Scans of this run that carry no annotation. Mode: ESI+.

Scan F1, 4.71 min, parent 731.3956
111.0908	44
184.0745	6
572.4545	3
621.3110	4
643.2797	2
713.4979	3
714.4569	2
731.3900	100

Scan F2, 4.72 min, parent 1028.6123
509.1835	5
565.2466	8
621.3094	100
638.3331	44
1028.6136	24

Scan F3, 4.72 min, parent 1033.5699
412.4149	8
413.2666	36
413.4190	6
643.2913	73
1033.5682	100

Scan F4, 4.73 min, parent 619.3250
196.1660	19
456.3467	10
478.4257	100
478.4468	10
509.1801	5
556.3848	14
565.2457	14
602.3828	6
602.4215	43
602.4545	12

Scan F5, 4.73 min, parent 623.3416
223.0513	13
224.0557	11
336.1814	13
337.1841	11
454.1232	20
455.1293	23
510.1897	52
511.1916	100
566.2488	20
567.2542	83

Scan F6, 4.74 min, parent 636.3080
184.0715	100
565.2457	14
619.3244	95
621.2760	33
621.3211	59
622.2990	22

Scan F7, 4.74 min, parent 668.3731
567.2465	3
622.3107	9
623.3122	60
627.3163	64
645.3143	5
668.3693	100

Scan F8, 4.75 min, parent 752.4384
132.1378	51
184.0721	26
185.0750	5
186.0772	2
478.3297	5
734.5204	6
734.5486	2
750.1337	3
752.4354	100

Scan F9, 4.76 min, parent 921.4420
301.1400	18
643.2913	100
921.4389	64

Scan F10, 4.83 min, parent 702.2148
184.0722	44
223.0632	11
281.0504	15
341.0173	18
355.0698	41
371.1025	43
429.0891	31
445.1205	31
667.1721	11
702.2134	100

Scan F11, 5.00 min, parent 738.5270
184.0763	11
285.2415	66
311.2600	20
313.2719	21
339.2915	79
597.4996	9
703.5060	9
721.4783	11
721.5054	28
738.5368	100

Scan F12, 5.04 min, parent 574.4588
149.0225	11
205.0834	10
279.1584	23
280.1323	2
296.1874	1
336.3656	2
528.4183	2
546.4338	2
574.4586	100

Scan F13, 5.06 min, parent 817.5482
163.1111	4
219.1727	20
364.1853	5
470.2294	8
526.2917	10
632.3317	13
688.3956	45
744.4556	29
800.5204	9
817.5461	100

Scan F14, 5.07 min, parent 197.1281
113.0360	100
113.0591	11
113.0763	15
113.9560	23
137.0981	16
141.0914	21
155.0725	9
155.0881	65
155.1167	4
197.1307	70

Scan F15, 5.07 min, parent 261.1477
98.9734	100
98.9843	23
141.0023	41
159.0321	29
160.0026	39
160.0350	83
178.0556	21
200.0645	33
219.1337	23
244.2025	36

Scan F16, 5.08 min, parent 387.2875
147.1178	3
157.0965	2
162.9538	6
173.1248	6
184.0645	5
301.1309	2
348.2456	15
357.2493	45
357.7482	12
387.2910	100

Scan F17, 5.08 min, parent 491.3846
59.0623	22
101.1085	7
213.1103	3
362.1895	3
491.3846	100

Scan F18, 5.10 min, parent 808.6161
184.0738	20
339.2882	5
623.5039	100
667.5120	9
750.4919	8
750.5620	92
790.5834	5

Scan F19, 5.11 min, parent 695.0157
184.0744	2
448.7789	7
474.4558	6
474.4792	9
492.4775	8
579.5294	1
579.5438	5
654.4166	6
665.4755	4
695.0143	100

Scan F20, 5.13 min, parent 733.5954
184.0733	22
455.3131	8
675.5410	100

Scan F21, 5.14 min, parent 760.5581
184.0724	15
601.5157	5
700.4905	11
702.5063	100
760.5559	73

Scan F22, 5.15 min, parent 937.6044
575.4949	4
603.5345	100
879.5891	11
920.5798	5
937.6009	83

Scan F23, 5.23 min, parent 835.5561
184.0716	4
219.1737	6
308.1251	3
364.1862	11
526.2885	5
582.3551	7
688.3995	3
777.5854	46
817.5861	3
835.5580	100

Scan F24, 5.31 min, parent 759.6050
184.0724	22
574.4954	18
640.4458	4
699.5397	44
701.5582	100
759.6053	27

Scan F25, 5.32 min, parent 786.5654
184.0721	15
627.5333	5
645.5449	17
728.5217	86
786.5649	100

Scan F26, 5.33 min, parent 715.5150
162.9526	1
184.0733	7
521.4536	1
532.4545	1
543.4418	2
656.4416	14
667.4306	4
697.5359	2
704.5219	27
715.5147	100

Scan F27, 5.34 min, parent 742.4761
162.9549	7
184.0738	100
352.3566	5
683.4038	75

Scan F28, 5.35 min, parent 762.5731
184.0734	14
704.5231	100
762.5750	29

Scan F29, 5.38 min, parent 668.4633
159.0822	8
215.1393	7
308.1977	17
309.1818	7
361.2712	29
527.4473	13
539.2602	12
595.3217	18
651.3759	90
668.4609	100

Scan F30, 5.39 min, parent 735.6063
184.0723	20
549.4897	8
550.4872	59
677.5580	100

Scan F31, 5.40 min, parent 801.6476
184.0724	100
185.0728	11
219.1767	6
618.4435	40
626.5177	6
742.4471	42
742.5189	7
743.5419	44
783.5201	7
783.5688	13

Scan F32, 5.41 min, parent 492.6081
102.1274	100
133.0867	43
195.1206	32
195.1280	26
307.2453	16
335.2830	28
363.1655	76
369.0387	12
419.2106	19
475.4354	20

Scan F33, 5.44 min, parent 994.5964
231.0858	11
649.5192	100
977.5679	22
994.6025	79

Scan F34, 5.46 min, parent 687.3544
184.0729	13
280.1626	8
285.2405	5
391.2846	24
392.2809	17
392.2954	6
545.4528	8
545.4749	6
546.4614	100

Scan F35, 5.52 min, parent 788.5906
184.0730	14
730.5381	100
788.5895	23

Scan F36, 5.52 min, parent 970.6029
231.0883	7
339.2894	4
625.5191	100
953.5806	17
970.6012	70

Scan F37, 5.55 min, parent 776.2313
281.0514	11
341.0172	11
355.0690	25
371.1002	27
429.0845	12
445.1199	15
503.1036	9
718.5345	24
741.1945	11
776.2330	100

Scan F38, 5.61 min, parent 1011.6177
248.1025	10
649.5173	100
994.5905	12
1011.6175	53

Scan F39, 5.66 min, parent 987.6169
248.1028	17
339.2893	11
625.5173	100
723.4955	6
970.5921	21
987.6172	36

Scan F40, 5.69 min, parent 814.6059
184.0725	13
625.5219	7
756.5532	100
814.5983	34

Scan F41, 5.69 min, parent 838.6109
184.0719	10
780.5543	100
838.6000	26

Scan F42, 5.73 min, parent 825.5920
184.0728	46
185.0751	7
339.2900	74
365.3113	4
389.3076	58
625.5150	100
626.5074	11
626.5328	14
807.5539	7
808.5472	56

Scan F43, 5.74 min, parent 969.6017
220.0700	4
248.1018	55
368.0661	3
465.2431	2
607.5065	17
705.4648	2
712.3315	31
952.5424	2
952.5776	8
969.6003	100

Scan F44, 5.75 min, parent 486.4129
57.0712	9
71.0884	15
85.1064	10
141.1627	8
169.1972	9
199.0974	21
253.2924	39
353.3028	58
469.3899	100
469.4182	19

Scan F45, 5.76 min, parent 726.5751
542.4889	8
543.4917	61
666.4816	12
667.4853	100

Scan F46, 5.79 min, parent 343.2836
71.0787	4
82.0667	7
86.0938	7
86.1028	4
124.9945	8
184.0729	86
264.2674	100
343.2845	54

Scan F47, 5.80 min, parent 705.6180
124.9998	4
184.0730	100
185.0761	55
186.0775	27
687.5701	11
703.3254	5

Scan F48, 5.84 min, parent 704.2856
124.9996	6
184.0726	100
185.0755	35
686.5668	9

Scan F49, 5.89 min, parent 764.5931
184.0720	16
579.5248	6
623.5019	8
706.5348	100

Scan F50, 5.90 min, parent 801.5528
184.0715	7
219.1739	27
339.2881	13
365.3036	13
615.5281	1
616.5294	2
629.5520	1
660.4993	2
784.5221	4
801.5610	100

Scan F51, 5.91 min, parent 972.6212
231.0870	8
248.1018	13
249.1042	5
610.5200	4
627.5326	100
689.3391	6
955.5974	17
972.6129	73

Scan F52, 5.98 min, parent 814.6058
184.0729	12
629.5380	9
756.5549	100
814.5939	28

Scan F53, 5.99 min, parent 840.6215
184.0732	11
782.5689	100
840.6263	24

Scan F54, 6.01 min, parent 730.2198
184.0727	100
185.0754	7
591.3649	8
705.5851	7
727.5626	7
727.5926	5

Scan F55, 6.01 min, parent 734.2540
184.0731	100
185.0761	35
186.0775	13

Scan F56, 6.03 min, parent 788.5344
603.5340	76
647.5021	57
788.5308	100

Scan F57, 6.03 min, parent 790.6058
184.0734	13
732.5530	100
790.6061	20

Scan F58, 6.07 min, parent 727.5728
544.5041	11
586.4871	4
668.4913	29
727.5677	100

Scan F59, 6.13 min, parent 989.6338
248.1025	10
341.3047	6
627.5322	100
972.6051	10
989.6317	43

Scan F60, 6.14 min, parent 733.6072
125.0003	7
184.0731	100
185.0758	42
731.2151	9

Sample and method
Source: Homo sapiens
Strain: HuH-7 Lok
Treatment: oleic acid 200 uM
Time: 24 h
Material: cultured hepatoma cells
Medium: delipidated serum DMEM
Genotype: PPP1R3B knockdown (shRNA 2640)
Method: positive mode QTOF lipidomics
Dataset: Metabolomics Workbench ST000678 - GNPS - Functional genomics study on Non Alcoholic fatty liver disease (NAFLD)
